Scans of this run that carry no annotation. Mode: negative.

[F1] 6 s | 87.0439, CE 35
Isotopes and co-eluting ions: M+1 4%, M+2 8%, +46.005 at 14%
60.0817 5
73.8138 6
87.0438 100

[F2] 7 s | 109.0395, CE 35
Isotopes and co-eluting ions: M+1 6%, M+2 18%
54.1788 78
79.2143 80
83.0489 84
103.5859 100

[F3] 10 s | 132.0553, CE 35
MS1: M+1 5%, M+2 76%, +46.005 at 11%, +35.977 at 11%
55.0224 4
91.0289 7
106.0393 10
113.0868 5
115.9192 100

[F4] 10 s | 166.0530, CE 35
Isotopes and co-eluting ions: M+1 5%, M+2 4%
79.9559 35
80.9638 3
166.0531 100

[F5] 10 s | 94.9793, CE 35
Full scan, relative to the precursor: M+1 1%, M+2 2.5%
76.9686 100
94.9792 97

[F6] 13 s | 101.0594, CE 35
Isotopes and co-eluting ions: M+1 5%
56.9943 1
92.8816 1
101.0594 100

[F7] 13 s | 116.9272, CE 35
60.9914 1
73.0281 13
73.9946 1
99.0070 1
99.9244 22
116.9271 100

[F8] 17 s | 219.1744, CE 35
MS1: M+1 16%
219.1138 3
219.1745 100

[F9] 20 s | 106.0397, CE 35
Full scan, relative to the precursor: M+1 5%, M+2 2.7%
64.0178 10
65.0132 14
83.9570 2
84.9044 2
106.0397 100

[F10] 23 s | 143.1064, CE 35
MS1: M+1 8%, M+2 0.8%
53.0064 2
62.9617 2
99.0437 14
99.0802 4
100.9244 5
115.0390 3
125.0593 5
143.1064 100

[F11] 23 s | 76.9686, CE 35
51.9839 1
76.9686 100

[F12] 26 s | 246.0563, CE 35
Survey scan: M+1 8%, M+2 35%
79.9557 9
85.0936 7
110.0903 6
157.0135 7
166.0533 83
196.0638 100
229.0618 8

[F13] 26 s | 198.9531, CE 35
99.9079 7
109.0639 10
111.0800 14
128.9958 21
155.0692 13
180.9419 20
198.9533 100

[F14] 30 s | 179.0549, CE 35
87.0071 57
90.9221 81
106.0454 47
108.9327 100
108.9888 53
134.9122 87
159.0685 48
179.0563 58

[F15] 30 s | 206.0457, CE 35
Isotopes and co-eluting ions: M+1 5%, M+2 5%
60.9478 1
79.9560 7
94.1068 1
126.9988 2
151.1943 2
166.0532 100
202.1281 2

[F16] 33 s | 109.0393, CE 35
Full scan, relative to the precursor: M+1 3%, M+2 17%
51.5442 62
83.9489 80
93.2340 100

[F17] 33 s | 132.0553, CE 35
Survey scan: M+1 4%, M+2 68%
65.0132 10
68.9944 6
76.0333 5
92.9030 5
93.9278 5
106.0401 10
115.0024 8
115.9193 100

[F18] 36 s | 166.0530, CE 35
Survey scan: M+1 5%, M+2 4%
79.9559 35
80.9637 3
166.0531 100

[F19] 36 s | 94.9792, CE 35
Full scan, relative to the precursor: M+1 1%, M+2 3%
76.9686 100
94.9792 90

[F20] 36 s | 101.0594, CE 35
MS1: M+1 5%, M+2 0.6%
56.9943 1
101.0594 100

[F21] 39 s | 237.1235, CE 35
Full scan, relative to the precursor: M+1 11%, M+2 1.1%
52.0479 1
127.0383 2
160.8708 1
193.1333 12
197.0016 1
237.1239 100

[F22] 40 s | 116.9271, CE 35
73.0281 16
99.0076 1
99.9244 20
116.9270 100

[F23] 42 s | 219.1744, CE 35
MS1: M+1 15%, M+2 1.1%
95.1012 1
161.0634 1
219.1745 100

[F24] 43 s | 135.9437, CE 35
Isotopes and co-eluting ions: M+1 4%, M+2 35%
53.0027 2
109.9406 100
135.9437 67

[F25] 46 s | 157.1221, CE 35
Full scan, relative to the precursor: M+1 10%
51.0249 1
71.0453 2
93.0481 2
113.0595 12
130.0389 2
139.0748 3
157.1222 100

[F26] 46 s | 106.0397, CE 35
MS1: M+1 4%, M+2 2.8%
62.0407 2
63.9954 2
64.0179 7
65.0131 12
106.0396 100

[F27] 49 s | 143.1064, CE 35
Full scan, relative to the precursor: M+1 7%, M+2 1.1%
73.0284 3
99.0438 14
99.0806 4
100.9245 8
125.0595 4
143.1063 100

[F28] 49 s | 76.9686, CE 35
59.9659 1
76.9686 100

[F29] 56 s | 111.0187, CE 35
65.8947 13
78.0490 14
83.0120 21
83.0486 15
94.9447 15
111.0186 100

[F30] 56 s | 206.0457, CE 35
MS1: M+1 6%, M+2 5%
79.9560 7
107.0118 2
145.8971 1
160.9560 1
166.0531 100
171.9936 1

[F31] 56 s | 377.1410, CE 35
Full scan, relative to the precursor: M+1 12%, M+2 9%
79.9558 3
91.9663 2
163.9699 2
166.0531 100
291.9939 2

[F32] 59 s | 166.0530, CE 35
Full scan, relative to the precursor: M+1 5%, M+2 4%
79.9559 35
80.9637 3
166.0531 100

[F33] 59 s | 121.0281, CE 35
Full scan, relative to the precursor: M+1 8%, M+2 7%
79.9560 46
85.8764 7
93.0333 29
94.9917 11
121.0282 100

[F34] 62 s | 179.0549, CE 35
60.9716 33
87.0069 64
90.9229 78
108.9328 100
124.0859 38
161.0450 61
179.0564 68

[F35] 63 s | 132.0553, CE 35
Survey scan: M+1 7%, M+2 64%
53.8564 4
58.2727 4
68.9943 5
99.7491 4
106.0392 5
115.9194 100

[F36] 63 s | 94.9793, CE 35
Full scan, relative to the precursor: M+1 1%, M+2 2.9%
76.9686 100
94.9792 92

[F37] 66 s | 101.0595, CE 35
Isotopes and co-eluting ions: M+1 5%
56.9943 2
73.3210 1
101.0594 100

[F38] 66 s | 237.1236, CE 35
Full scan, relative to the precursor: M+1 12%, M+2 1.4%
78.0687 1
91.0893 1
137.0718 2
143.9404 1
150.1274 1
152.1887 1
166.0533 2
180.7946 1
193.1334 15
209.8674 1
237.1239 100

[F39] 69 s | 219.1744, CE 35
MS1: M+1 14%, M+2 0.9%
68.9852 1
136.1322 1
219.1746 100

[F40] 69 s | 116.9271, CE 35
60.9917 2
68.9132 1
73.0281 15
99.9244 20
116.9271 100

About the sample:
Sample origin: Mus musculus
Mass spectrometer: Thermo Q Exactive Orbitrap
Sample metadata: material: placenta; genotype: wild type; method: HILIC, polarity switching, 13C-glucose tracing; chromatography: HILIC; SeQuant ZIC-HILIC (150 x 2.1mm,5um)
Study: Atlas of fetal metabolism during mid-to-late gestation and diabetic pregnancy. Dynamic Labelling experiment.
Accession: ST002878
